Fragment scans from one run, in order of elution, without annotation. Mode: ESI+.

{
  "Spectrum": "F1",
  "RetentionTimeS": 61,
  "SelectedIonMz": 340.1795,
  "mz": [244.129, 323.144, 227.102, 266.124, 147.076, 110.070, 249.099, 305.136, 245.129, 288.109, 244.088, 130.049, 101.071, 267.140, 155.094, 248.112, 226.117, 287.127, 260.116, 147.115, 115.087, 306.124],
  "h": [100, 24, 23, 22, 19, 15, 13, 12, 12, 9, 8, 8, 6, 6, 5, 5, 4, 4, 4, 3, 3, 3]
}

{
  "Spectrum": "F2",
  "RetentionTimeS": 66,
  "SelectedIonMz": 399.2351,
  "mz": [399.234, 205.097, 188.072, 158.093, 197.129, 175.120, 189.076, 206.100, 230.114, 116.069, 382.204, 175.094, 173.094, 197.104, 244.096, 213.078, 112.084, 217.113, 357.222, 185.091, 199.110, 215.137],
  "h": [100, 22, 20, 7, 6, 6, 4, 4, 3, 2, 1, 1, 1, 1, 1, 1, 1, 1, 1, 1, 1, 1]
}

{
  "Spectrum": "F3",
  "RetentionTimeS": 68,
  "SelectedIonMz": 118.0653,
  "mz": [118.065, 118.085, 117.058, 117.146, 118.008, 118.150],
  "h": [100, 19, 18, 3, 2, 1]
}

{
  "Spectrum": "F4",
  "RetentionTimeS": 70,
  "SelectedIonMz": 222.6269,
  "mz": [130.049, 173.128, 130.033, 115.084, 214.106, 213.157, 84.048, 86.096, 178.131, 201.117, 210.145, 166.088, 186.167, 155.116, 109.079, 185.154, 87.038, 213.122, 128.104, 180.087, 172.921, 142.090],
  "h": [100, 57, 27, 24, 22, 19, 19, 16, 16, 15, 15, 14, 13, 12, 12, 11, 11, 11, 11, 11, 10, 9]
}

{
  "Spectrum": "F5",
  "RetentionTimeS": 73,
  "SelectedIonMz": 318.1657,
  "mz": [201.126, 187.071, 318.170, 132.102, 159.076, 316.189, 173.125, 205.092, 166.067, 243.138, 188.075, 229.124, 183.155, 217.139, 245.117, 203.099, 100.045, 308.148, 143.119, 146.040, 176.098, 237.109],
  "h": [100, 87, 79, 63, 45, 42, 41, 35, 35, 33, 31, 27, 25, 25, 23, 22, 22, 21, 21, 21, 21, 21]
}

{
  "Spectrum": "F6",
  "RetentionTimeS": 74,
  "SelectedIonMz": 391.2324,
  "mz": [391.229, 244.166, 357.197, 375.212, 309.184, 389.189, 355.180, 187.108, 217.132, 389.236, 244.131, 245.135, 231.170, 147.074, 273.140, 195.109, 231.101, 243.113, 372.210, 274.098, 148.056, 203.086],
  "h": [100, 43, 26, 20, 16, 15, 12, 11, 10, 10, 10, 9, 9, 8, 7, 7, 7, 7, 7, 7, 6, 6]
}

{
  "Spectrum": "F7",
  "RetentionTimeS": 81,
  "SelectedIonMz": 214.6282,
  "mz": [130.050, 185.126, 115.089, 205.097, 213.123, 173.126, 198.118, 204.132, 98.062, 146.062, 160.081, 124.068, 129.999, 84.042, 149.074, 169.129, 159.092, 176.067, 195.918, 186.130, 159.078, 169.093],
  "h": [100, 48, 21, 18, 13, 11, 11, 10, 9, 9, 9, 9, 9, 8, 8, 8, 7, 7, 7, 7, 7, 7]
}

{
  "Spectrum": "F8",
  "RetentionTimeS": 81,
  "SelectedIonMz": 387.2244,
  "mz": [203.100, 187.110, 274.122, 215.137, 229.111, 385.216, 188.070, 173.093, 272.152, 157.136, 204.111, 270.149, 270.184, 240.178, 185.122, 173.127, 288.209, 385.251, 256.120, 369.171, 127.085, 186.110],
  "h": [100, 31, 25, 15, 15, 14, 13, 13, 12, 12, 11, 9, 9, 9, 9, 8, 8, 8, 8, 7, 7, 7]
}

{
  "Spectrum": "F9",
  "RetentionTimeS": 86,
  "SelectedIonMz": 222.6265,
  "mz": [130.050, 173.128, 201.123, 115.086, 84.044, 213.086, 185.164, 213.163, 102.059, 131.058, 199.113, 213.042, 186.176, 196.130, 116.072, 181.089, 115.049, 147.071, 213.131, 174.133, 87.053, 85.050],
  "h": [100, 77, 40, 36, 28, 27, 16, 15, 12, 11, 10, 8, 7, 7, 6, 6, 6, 6, 5, 5, 5, 5]
}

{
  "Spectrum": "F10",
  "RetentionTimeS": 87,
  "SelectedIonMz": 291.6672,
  "mz": [219.160, 283.152, 188.071, 244.157, 247.148, 129.100, 173.126, 273.147, 156.071, 240.107, 158.060, 247.116, 272.169, 132.107, 192.038, 210.121, 241.160, 231.173, 226.077, 177.101, 133.100, 290.110],
  "h": [100, 50, 49, 44, 39, 37, 34, 32, 29, 27, 26, 26, 25, 24, 24, 24, 23, 23, 22, 22, 21, 21]
}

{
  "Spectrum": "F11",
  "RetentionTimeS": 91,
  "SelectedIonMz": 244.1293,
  "mz": [244.129, 217.135, 147.076, 129.101, 226.104, 183.113, 147.110, 130.049, 226.125, 84.077, 197.125, 213.096, 175.086, 217.086, 227.090, 202.078, 86.059, 198.132, 223.122, 84.041, 104.055, 154.057],
  "h": [100, 16, 8, 8, 6, 6, 5, 5, 5, 5, 4, 4, 4, 4, 4, 3, 3, 3, 3, 3, 3, 3]
}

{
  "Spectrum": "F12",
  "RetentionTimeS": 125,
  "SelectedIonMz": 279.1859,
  "mz": [116.071, 230.149, 129.102, 117.074, 256.167, 84.079, 86.097, 197.167, 212.138, 229.152, 210.156, 183.147, 185.159, 270.180, 231.100, 84.045, 186.124, 175.116, 213.142, 228.174, 185.126, 257.153],
  "h": [100, 18, 14, 8, 6, 4, 4, 4, 3, 3, 3, 3, 3, 3, 3, 2, 2, 2, 2, 2, 2, 2]
}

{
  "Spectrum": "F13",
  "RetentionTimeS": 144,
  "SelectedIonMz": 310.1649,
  "mz": [104.053, 244.166, 130.052, 251.123, 279.113, 217.135, 147.112, 147.079, 116.071, 226.152, 245.126, 244.124, 212.138, 223.111, 245.166, 105.055, 84.044, 245.142, 157.137, 229.117, 181.131, 101.071],
  "h": [100, 55, 21, 20, 19, 19, 13, 13, 12, 12, 9, 9, 8, 7, 7, 7, 6, 6, 5, 5, 5, 5]
}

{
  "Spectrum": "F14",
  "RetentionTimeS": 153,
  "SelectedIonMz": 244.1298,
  "mz": [244.132, 197.129, 130.085, 86.100, 182.076, 99.095, 126.052, 119.079, 211.142, 132.103, 197.198],
  "h": [100, 15, 13, 12, 12, 12, 11, 10, 9, 7, 2]
}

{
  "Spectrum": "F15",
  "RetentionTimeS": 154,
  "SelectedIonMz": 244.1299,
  "mz": [244.132, 130.045, 234.164, 211.152, 147.077, 136.079, 130.086, 148.079, 131.117, 197.154, 163.094, 172.114, 217.134, 127.087, 197.131, 227.086, 226.043, 183.153, 225.118, 197.079, 132.100],
  "h": [100, 26, 23, 18, 18, 17, 16, 15, 14, 14, 14, 14, 14, 11, 11, 11, 10, 10, 8, 5, 4]
}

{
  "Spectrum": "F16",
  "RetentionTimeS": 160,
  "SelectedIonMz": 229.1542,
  "mz": [229.151, 181.095, 197.130, 201.103, 115.093],
  "h": [100, 13, 9, 9, 8]
}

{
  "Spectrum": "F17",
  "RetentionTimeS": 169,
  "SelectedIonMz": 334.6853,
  "mz": [201.123, 229.155, 212.103, 229.120, 184.108, 167.082, 86.096, 202.125, 230.159, 309.154, 132.103, 326.175, 195.077, 183.110, 213.107, 264.130, 213.085, 239.133, 263.137, 156.103, 230.118, 183.150],
  "h": [100, 44, 36, 29, 14, 14, 7, 6, 6, 5, 4, 3, 3, 3, 3, 3, 3, 3, 2, 2, 2, 2]
}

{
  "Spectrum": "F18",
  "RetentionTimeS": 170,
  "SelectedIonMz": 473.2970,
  "mz": [243.134, 229.154, 231.170, 215.140, 356.222, 232.173, 230.157, 360.200, 244.126, 471.272, 183.147, 245.124, 102.058, 211.140, 357.219, 197.133, 133.058, 342.202, 242.146, 185.165, 226.154, 339.147],
  "h": [100, 77, 74, 51, 45, 24, 15, 15, 14, 14, 13, 11, 11, 11, 11, 10, 8, 8, 8, 7, 7, 7]
}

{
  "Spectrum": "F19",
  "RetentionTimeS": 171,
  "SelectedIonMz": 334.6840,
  "mz": [201.123, 212.100, 229.155, 229.119, 202.123, 132.104, 326.179, 309.142, 230.156, 116.073, 167.083, 184.114, 267.140, 215.138, 141.108, 156.099, 184.095, 195.074, 213.107, 261.158, 264.138, 86.091],
  "h": [100, 49, 47, 20, 13, 9, 9, 9, 9, 8, 7, 7, 7, 6, 5, 5, 5, 5, 5, 5, 4, 4]
}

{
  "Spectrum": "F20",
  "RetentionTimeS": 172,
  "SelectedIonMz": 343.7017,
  "mz": [229.154, 116.071, 214.132, 230.115, 213.085, 211.143, 217.134, 215.142, 253.099, 230.154, 197.105, 225.101, 213.120, 243.141, 120.080, 118.074, 311.179, 112.087, 169.114, 183.153, 212.142, 189.123],
  "h": [100, 41, 35, 15, 14, 13, 11, 10, 9, 9, 8, 8, 8, 7, 6, 6, 6, 5, 5, 4, 4, 4]
}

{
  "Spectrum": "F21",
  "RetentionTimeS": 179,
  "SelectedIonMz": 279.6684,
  "mz": [120.080, 166.084, 199.143, 171.151, 263.142, 197.125, 121.086, 167.091, 86.095, 182.115, 169.133, 183.125, 167.121, 98.059, 172.145, 195.106, 132.101, 267.190, 126.049, 200.141, 266.172, 196.078],
  "h": [100, 82, 77, 42, 26, 19, 18, 18, 17, 17, 16, 13, 12, 12, 9, 8, 7, 7, 6, 6, 5, 5]
}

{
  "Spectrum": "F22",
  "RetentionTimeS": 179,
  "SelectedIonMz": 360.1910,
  "mz": [360.191, 263.141, 358.218, 86.093, 116.071, 349.192, 199.185, 245.184, 227.182, 229.149, 245.119, 171.117, 264.140, 244.129, 212.103, 106.047, 166.094, 358.276, 271.115, 309.149, 316.151, 245.103],
  "h": [100, 36, 18, 16, 15, 12, 11, 11, 10, 10, 9, 9, 8, 8, 8, 7, 7, 7, 7, 7, 7, 7]
}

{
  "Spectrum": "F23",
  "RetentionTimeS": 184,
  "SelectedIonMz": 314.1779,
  "mz": [217.132, 245.125, 246.128, 116.068, 120.081, 217.101, 155.053, 165.072, 245.055, 263.136, 252.133, 254.109, 126.056, 171.104, 302.150, 297.124, 163.040, 169.088, 274.154, 245.968, 127.087, 155.076],
  "h": [100, 70, 29, 18, 17, 16, 14, 14, 11, 11, 10, 10, 9, 9, 9, 8, 8, 8, 8, 7, 7, 7]
}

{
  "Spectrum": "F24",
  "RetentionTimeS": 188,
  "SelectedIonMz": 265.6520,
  "mz": [86.093, 155.082, 127.084, 256.144, 132.106, 114.095, 245.132, 252.144, 172.095, 217.130, 87.092, 183.129, 228.088, 116.066, 233.091, 229.151, 218.094, 116.049, 256.271, 264.133, 155.048, 219.149],
  "h": [100, 99, 85, 52, 35, 33, 32, 23, 22, 22, 22, 20, 17, 16, 16, 15, 14, 13, 13, 11, 10, 7]
}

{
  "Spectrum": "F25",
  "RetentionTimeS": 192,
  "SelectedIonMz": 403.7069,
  "mz": [245.112, 116.070, 247.145, 244.124, 120.080, 219.149, 217.129, 246.120, 129.110, 229.155, 215.145, 318.190, 203.140, 253.063, 169.094, 182.081, 212.136, 249.140, 130.036, 136.078, 110.070, 248.151],
  "h": [100, 69, 28, 21, 20, 20, 18, 17, 17, 17, 15, 14, 13, 13, 13, 12, 11, 11, 10, 10, 10, 10]
}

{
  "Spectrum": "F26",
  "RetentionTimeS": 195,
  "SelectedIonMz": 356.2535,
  "mz": [243.169, 239.175, 240.182, 274.095, 175.110, 229.171, 207.107, 229.139, 298.099, 250.116, 197.142, 224.142, 315.137, 229.117, 271.112, 116.073, 193.132, 171.044, 225.131, 181.140, 240.146, 209.080],
  "h": [100, 38, 30, 29, 29, 28, 28, 27, 25, 25, 24, 24, 24, 23, 23, 22, 22, 22, 22, 20, 20, 20]
}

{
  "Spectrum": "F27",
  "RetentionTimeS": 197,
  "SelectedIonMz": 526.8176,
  "mz": [229.155, 185.131, 284.197, 526.819, 199.144, 183.153, 155.081, 244.124, 410.253, 116.069, 230.154, 197.104, 217.136, 284.131, 302.150, 120.082, 198.123, 283.147, 254.157, 169.139, 326.210, 215.122],
  "h": [100, 20, 12, 10, 9, 7, 7, 6, 5, 5, 5, 5, 5, 5, 5, 5, 5, 4, 4, 4, 4, 4]
}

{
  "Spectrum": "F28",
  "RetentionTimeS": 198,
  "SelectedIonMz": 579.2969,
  "mz": [229.156, 288.120, 440.246, 230.160, 326.208, 116.069, 251.149, 230.114, 576.340, 222.113, 245.119, 577.358, 212.101, 185.096, 211.144, 309.142, 203.100, 244.136, 226.118, 356.211, 365.223, 263.097],
  "h": [100, 21, 19, 19, 18, 16, 14, 13, 12, 11, 11, 10, 10, 9, 9, 9, 8, 7, 7, 6, 6, 6]
}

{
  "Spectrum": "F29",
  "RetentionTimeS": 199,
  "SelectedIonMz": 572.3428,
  "mz": [572.347, 473.278, 362.209, 197.131, 229.152, 245.131, 169.131, 376.222, 230.114, 215.138, 570.331, 244.125, 183.147, 211.148, 116.072, 226.117, 198.127, 218.133, 231.111, 366.118, 263.147, 439.285],
  "h": [100, 34, 27, 25, 23, 21, 20, 16, 16, 13, 11, 9, 8, 8, 8, 8, 8, 7, 7, 7, 6, 6]
}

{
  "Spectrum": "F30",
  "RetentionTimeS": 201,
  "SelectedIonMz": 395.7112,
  "mz": [229.153, 217.134, 245.130, 120.081, 261.124, 233.129, 86.092, 318.143, 183.148, 394.176, 230.162, 279.132, 390.183, 136.075, 267.161, 246.125, 155.083, 286.178, 244.129, 132.102, 233.101, 178.087],
  "h": [100, 41, 37, 33, 32, 28, 23, 22, 21, 18, 15, 15, 14, 14, 13, 13, 12, 12, 11, 11, 10, 9]
}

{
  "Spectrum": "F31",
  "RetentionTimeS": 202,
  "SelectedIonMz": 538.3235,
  "mz": [215.139, 229.154, 538.318, 216.141, 326.211, 328.231, 200.138, 245.119, 116.071, 226.119, 230.114, 244.135, 213.124, 167.081, 169.136, 195.115, 536.270, 428.202, 183.155, 219.145, 329.226, 376.189],
  "h": [100, 14, 14, 13, 10, 9, 9, 7, 7, 6, 6, 6, 5, 5, 4, 4, 4, 4, 4, 4, 4, 4]
}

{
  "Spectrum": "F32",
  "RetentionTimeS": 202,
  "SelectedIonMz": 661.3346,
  "mz": [661.334, 229.155, 360.195, 183.149, 211.146, 230.112, 244.132, 245.118, 659.325, 361.192, 659.370, 341.182, 230.156, 116.069, 217.134, 263.142, 326.201, 399.204, 284.138, 246.124, 120.080, 155.081],
  "h": [100, 51, 32, 27, 26, 23, 20, 20, 19, 17, 16, 15, 12, 12, 11, 11, 10, 9, 9, 9, 8, 8]
}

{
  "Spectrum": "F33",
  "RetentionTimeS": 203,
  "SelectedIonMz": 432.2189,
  "mz": [120.081, 223.107, 227.103, 121.085, 169.098, 224.108, 316.164, 76.040, 199.109, 326.170, 245.131, 116.071, 217.137, 300.170, 244.125, 413.219, 298.141, 327.167, 298.180, 170.100, 397.206, 228.108],
  "h": [100, 46, 16, 10, 8, 7, 7, 5, 5, 5, 4, 4, 4, 4, 3, 3, 3, 2, 2, 2, 2, 2]
}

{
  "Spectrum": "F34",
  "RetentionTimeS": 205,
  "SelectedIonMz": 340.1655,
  "mz": [340.165, 234.123, 233.118, 235.131, 235.112, 314.189, 239.111, 107.050, 219.108, 217.105, 168.056, 197.110, 192.031, 312.177, 179.058, 213.069, 219.076, 233.901, 269.159, 218.092, 152.054, 147.074],
  "h": [100, 63, 5, 4, 4, 4, 3, 3, 3, 3, 2, 2, 2, 2, 2, 2, 2, 2, 2, 2, 2, 2]
}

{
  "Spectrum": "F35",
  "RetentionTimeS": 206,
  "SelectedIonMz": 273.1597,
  "mz": [273.163, 210.121, 144.083, 255.127, 246.110, 167.084, 229.138, 228.148, 227.148, 211.131, 238.124],
  "h": [100, 22, 16, 9, 9, 9, 8, 7, 7, 6, 3]
}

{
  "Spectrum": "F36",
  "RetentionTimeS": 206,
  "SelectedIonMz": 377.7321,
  "mz": [229.153, 166.088, 197.131, 282.186, 263.141, 132.104, 238.188, 244.131, 229.119, 120.065, 194.124, 136.077, 265.158, 171.107, 264.142, 269.040, 296.196, 223.101, 234.146, 360.063, 123.091, 263.170],
  "h": [100, 35, 33, 30, 23, 19, 18, 18, 16, 16, 15, 14, 14, 14, 14, 13, 13, 13, 13, 12, 12, 12]
}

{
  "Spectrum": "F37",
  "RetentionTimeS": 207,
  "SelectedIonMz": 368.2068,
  "mz": [116.072, 229.154, 293.157, 245.131, 213.157, 247.159, 120.081, 244.133, 310.208, 293.130, 152.082, 360.182, 265.166, 86.098, 183.155, 263.146, 132.099, 275.138, 229.114, 240.153, 358.224, 350.111],
  "h": [100, 92, 30, 26, 18, 16, 16, 15, 13, 12, 12, 11, 11, 10, 10, 10, 9, 9, 9, 9, 8, 8]
}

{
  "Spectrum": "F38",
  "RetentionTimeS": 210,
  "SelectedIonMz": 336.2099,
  "mz": [132.102, 120.081, 171.150, 86.096, 199.143, 279.172, 314.187, 195.110, 197.128, 133.106, 217.134, 245.129, 296.195, 294.180, 126.058, 121.086, 200.144, 167.119, 315.190, 212.137, 297.198, 172.154],
  "h": [100, 76, 42, 29, 25, 18, 16, 14, 12, 12, 11, 10, 9, 8, 7, 6, 6, 5, 4, 4, 3, 3]
}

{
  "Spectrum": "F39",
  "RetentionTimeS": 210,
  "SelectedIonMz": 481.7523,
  "mz": [120.081, 223.107, 227.103, 217.134, 245.130, 326.171, 171.113, 199.109, 415.230, 224.111, 471.218, 387.240, 121.084, 374.171, 268.167, 246.131, 322.173, 143.118, 298.176, 472.230, 229.153, 228.102],
  "h": [100, 96, 34, 26, 24, 23, 23, 17, 12, 12, 10, 8, 8, 8, 7, 7, 6, 6, 5, 5, 4, 4]
}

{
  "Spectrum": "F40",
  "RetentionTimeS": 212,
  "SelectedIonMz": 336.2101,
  "mz": [120.081, 132.102, 171.147, 199.143, 86.096, 217.131, 195.116, 197.129, 279.176, 245.129, 200.148, 98.061, 296.192, 126.057, 122.085, 315.185, 218.131, 183.132, 314.182, 93.064, 280.176, 120.053],
  "h": [100, 86, 52, 50, 40, 35, 22, 22, 20, 18, 15, 15, 14, 13, 12, 12, 11, 10, 10, 9, 8, 8]
}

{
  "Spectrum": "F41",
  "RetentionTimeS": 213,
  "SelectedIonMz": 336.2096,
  "mz": [132.102, 120.079, 171.148, 130.064, 296.196, 195.114, 279.161, 217.135, 86.094, 199.141, 169.134, 167.119, 183.129, 294.184, 98.061, 183.153, 197.115, 179.122, 245.122, 290.194, 158.102, 171.112],
  "h": [100, 94, 71, 40, 30, 23, 22, 20, 20, 19, 15, 13, 13, 12, 12, 12, 12, 10, 10, 10, 9, 9]
}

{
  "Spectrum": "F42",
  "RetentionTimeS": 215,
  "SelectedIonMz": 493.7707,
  "mz": [116.071, 229.153, 263.140, 245.127, 383.227, 171.151, 217.132, 365.216, 199.138, 337.225, 235.143, 136.075, 183.149, 399.203, 252.139, 377.183, 264.145, 230.159, 362.218, 218.132, 215.138, 246.131],
  "h": [100, 36, 29, 22, 19, 17, 16, 15, 14, 13, 13, 12, 12, 12, 10, 8, 8, 8, 7, 7, 6, 6]
}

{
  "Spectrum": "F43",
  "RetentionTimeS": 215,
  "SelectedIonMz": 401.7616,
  "mz": [229.156, 251.150, 364.228, 234.123, 116.068, 166.061, 183.144, 376.195, 252.157, 223.152, 251.119, 249.098, 230.154, 362.184, 221.103, 183.117, 244.094, 224.168, 178.134, 217.132, 150.055, 105.039],
  "h": [100, 82, 41, 27, 25, 25, 25, 23, 21, 21, 18, 16, 14, 12, 10, 10, 10, 9, 9, 9, 9, 9]
}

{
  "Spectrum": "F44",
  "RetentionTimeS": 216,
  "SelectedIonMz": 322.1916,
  "mz": [178.129, 132.100, 120.027, 288.176, 319.208, 166.088, 242.125, 86.091, 229.116, 181.101, 284.144, 291.150, 225.091, 262.113, 284.128, 320.130, 274.151, 162.089, 275.147, 302.142, 306.191, 216.137],
  "h": [100, 42, 40, 36, 36, 34, 34, 32, 31, 30, 30, 30, 28, 27, 27, 27, 26, 25, 25, 25, 25, 23]
}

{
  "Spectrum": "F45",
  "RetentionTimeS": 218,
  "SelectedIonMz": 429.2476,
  "mz": [229.153, 429.247, 299.108, 298.176, 316.167, 174.060, 227.156, 271.106, 116.070, 158.083, 171.092, 300.105, 215.141, 266.123, 230.166, 244.130, 227.107, 215.085, 229.104, 312.178, 302.098, 314.190],
  "h": [100, 48, 30, 26, 17, 14, 14, 10, 9, 8, 8, 8, 7, 6, 6, 5, 5, 5, 5, 5, 4, 4]
}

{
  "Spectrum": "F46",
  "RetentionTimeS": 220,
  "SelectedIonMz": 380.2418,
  "mz": [229.155, 180.112, 321.196, 230.157, 293.199, 322.192, 118.087, 181.110, 227.097, 344.176, 206.125, 303.184, 279.119, 294.195, 378.173, 245.100, 181.094, 260.176, 356.136, 245.132, 184.095, 199.109],
  "h": [100, 59, 17, 15, 9, 9, 8, 5, 5, 4, 4, 3, 3, 3, 3, 3, 3, 3, 3, 3, 3, 3]
}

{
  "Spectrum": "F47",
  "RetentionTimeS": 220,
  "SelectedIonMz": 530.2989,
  "mz": [229.154, 530.293, 116.072, 215.133, 230.160, 223.111, 244.132, 120.077, 245.123, 230.103, 226.121, 402.167, 273.125, 256.144, 199.105, 399.241, 188.075, 227.103, 216.138, 397.182, 528.255, 121.086],
  "h": [100, 63, 28, 17, 17, 15, 15, 14, 13, 12, 11, 10, 9, 9, 9, 9, 9, 8, 8, 7, 7, 7]
}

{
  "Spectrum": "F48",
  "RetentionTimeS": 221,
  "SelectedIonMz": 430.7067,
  "mz": [229.158, 116.072, 148.065, 244.136, 209.089, 102.060, 282.144, 120.073, 229.098, 249.110, 130.055, 271.171, 185.088, 212.131, 247.128, 327.168, 223.079, 430.706, 329.225, 245.106, 309.143, 388.209],
  "h": [100, 43, 29, 17, 14, 13, 11, 10, 10, 10, 10, 9, 8, 8, 8, 8, 8, 8, 8, 8, 8, 8]
}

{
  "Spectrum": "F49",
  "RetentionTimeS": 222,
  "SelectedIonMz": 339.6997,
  "mz": [116.071, 212.118, 325.205, 185.108, 195.097, 213.123, 116.047, 166.087, 326.205, 223.090, 280.184, 186.116, 130.069, 212.044, 284.140, 209.091, 187.108, 204.142, 207.089, 186.074, 292.183, 280.139],
  "h": [100, 80, 27, 19, 13, 11, 9, 7, 6, 6, 5, 5, 5, 4, 4, 4, 4, 4, 4, 4, 3, 3]
}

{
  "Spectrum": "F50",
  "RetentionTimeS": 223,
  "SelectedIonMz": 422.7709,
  "mz": [229.153, 215.141, 116.072, 166.090, 199.106, 421.209, 216.131, 240.123, 231.122, 221.179, 230.147, 406.239, 183.072, 228.141, 118.083, 132.102, 317.233, 168.104, 177.139, 241.081, 230.085, 375.194],
  "h": [100, 57, 47, 32, 30, 30, 25, 23, 22, 22, 20, 20, 20, 20, 18, 18, 18, 18, 18, 18, 17, 17]
}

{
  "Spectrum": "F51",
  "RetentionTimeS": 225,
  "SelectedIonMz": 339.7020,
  "mz": [212.117, 116.071, 185.104, 325.184, 257.140, 240.122, 265.089, 280.180, 217.122, 258.142, 195.095, 212.045, 243.141, 196.097, 325.124, 326.189, 213.121, 235.106, 292.201, 242.114, 206.077, 168.082],
  "h": [100, 78, 18, 11, 11, 9, 8, 8, 8, 7, 7, 7, 7, 6, 6, 6, 6, 5, 5, 5, 5, 5]
}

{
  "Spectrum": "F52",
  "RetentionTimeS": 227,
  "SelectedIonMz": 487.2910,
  "mz": [116.071, 229.151, 215.138, 245.165, 263.129, 169.134, 245.115, 244.128, 371.173, 344.181, 273.167, 261.131, 384.678, 341.131, 211.115, 388.681, 414.205, 188.076, 196.146, 343.229, 131.117, 167.111],
  "h": [100, 91, 61, 47, 45, 40, 33, 30, 29, 29, 27, 26, 25, 25, 25, 25, 25, 24, 24, 24, 24, 24]
}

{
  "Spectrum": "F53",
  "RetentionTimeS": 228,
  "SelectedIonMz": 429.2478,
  "mz": [429.248, 298.176, 227.155, 316.168, 171.094, 158.083, 299.173, 215.139, 229.151, 312.165, 228.163, 170.083, 169.077, 284.174, 330.183, 295.144, 216.145, 156.070, 217.090, 317.176, 313.169, 98.059],
  "h": [100, 63, 33, 22, 11, 10, 9, 9, 7, 7, 6, 5, 5, 5, 5, 4, 4, 4, 3, 3, 3, 3]
}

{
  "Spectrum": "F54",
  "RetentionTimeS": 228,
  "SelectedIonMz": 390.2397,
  "mz": [277.153, 347.184, 228.133, 188.134, 291.166, 322.163, 265.086, 273.149, 382.201, 323.146, 99.047, 211.140, 343.132, 86.101, 259.157, 280.130, 387.167, 276.074, 325.193, 194.104, 218.170, 294.087],
  "h": [100, 52, 40, 37, 26, 26, 25, 24, 24, 23, 22, 22, 21, 19, 19, 19, 19, 19, 19, 18, 18, 18]
}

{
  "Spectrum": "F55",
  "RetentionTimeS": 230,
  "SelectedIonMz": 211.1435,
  "mz": [183.158, 155.075, 183.142, 155.157, 193.073],
  "h": [100, 76, 72, 64, 29]
}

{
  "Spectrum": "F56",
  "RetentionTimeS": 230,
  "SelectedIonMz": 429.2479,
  "mz": [229.152, 427.226, 215.151, 263.142, 187.185, 215.123, 244.164, 167.075, 184.073, 258.104, 427.268, 133.080, 251.064, 102.046, 313.114, 252.127, 321.197, 217.137, 271.158, 219.148, 281.130, 427.303],
  "h": [100, 55, 40, 40, 38, 38, 36, 35, 32, 32, 31, 30, 30, 30, 30, 29, 29, 28, 28, 27, 27, 27]
}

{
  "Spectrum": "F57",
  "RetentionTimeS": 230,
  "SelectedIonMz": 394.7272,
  "mz": [223.143, 279.132, 224.148, 350.204, 269.154, 269.136, 270.153, 165.072, 183.109, 251.137, 378.205, 229.135, 182.122, 299.144, 316.168, 173.117, 194.115, 280.133, 116.065, 195.149, 156.076, 248.182],
  "h": [100, 52, 21, 18, 15, 13, 12, 11, 11, 10, 10, 9, 8, 7, 7, 7, 7, 7, 6, 6, 6, 6]
}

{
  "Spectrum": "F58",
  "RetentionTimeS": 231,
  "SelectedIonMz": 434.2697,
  "mz": [132.103, 296.192, 197.130, 169.133, 279.171, 395.258, 86.098, 393.247, 295.189, 342.183, 297.197, 396.264, 367.264, 247.165, 133.106, 365.257, 198.138, 245.120, 294.181, 120.078, 376.224, 280.173],
  "h": [100, 96, 63, 53, 52, 49, 33, 31, 30, 24, 18, 18, 16, 14, 13, 13, 12, 12, 12, 11, 10, 10]
}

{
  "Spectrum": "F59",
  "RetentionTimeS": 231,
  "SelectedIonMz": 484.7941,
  "mz": [229.153, 132.103, 215.138, 397.242, 298.169, 279.166, 280.167, 86.100, 199.107, 369.242, 473.271, 223.103, 474.269, 245.121, 230.113, 117.073, 171.043, 203.100, 155.085, 398.229, 217.117, 231.158],
  "h": [100, 98, 49, 48, 43, 34, 30, 29, 27, 25, 24, 24, 24, 22, 22, 21, 20, 20, 20, 20, 20, 20]
}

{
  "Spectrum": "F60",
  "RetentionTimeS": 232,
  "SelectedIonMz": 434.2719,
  "mz": [395.264, 169.134, 132.103, 197.128, 367.264, 396.259, 393.252, 296.194, 86.097, 120.077, 297.207, 432.207, 279.171, 368.282, 376.220, 256.106, 229.157, 303.103, 197.080, 295.189, 374.084, 178.140],
  "h": [100, 68, 67, 67, 50, 35, 35, 33, 33, 21, 21, 19, 19, 18, 16, 15, 15, 15, 13, 13, 13, 12]
}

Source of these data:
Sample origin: Staphylococcus succinus
Mass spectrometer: maXis
Preparation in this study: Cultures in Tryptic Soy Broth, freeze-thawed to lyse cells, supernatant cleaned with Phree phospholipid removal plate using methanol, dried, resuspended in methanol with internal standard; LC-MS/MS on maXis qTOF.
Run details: material: bacterial culture supernatant extract; medium: Tryptic Soy Broth; extract: methanol; setting: healthy human skin isolate
Project: Staphylococcus healthy skin isolates
Repository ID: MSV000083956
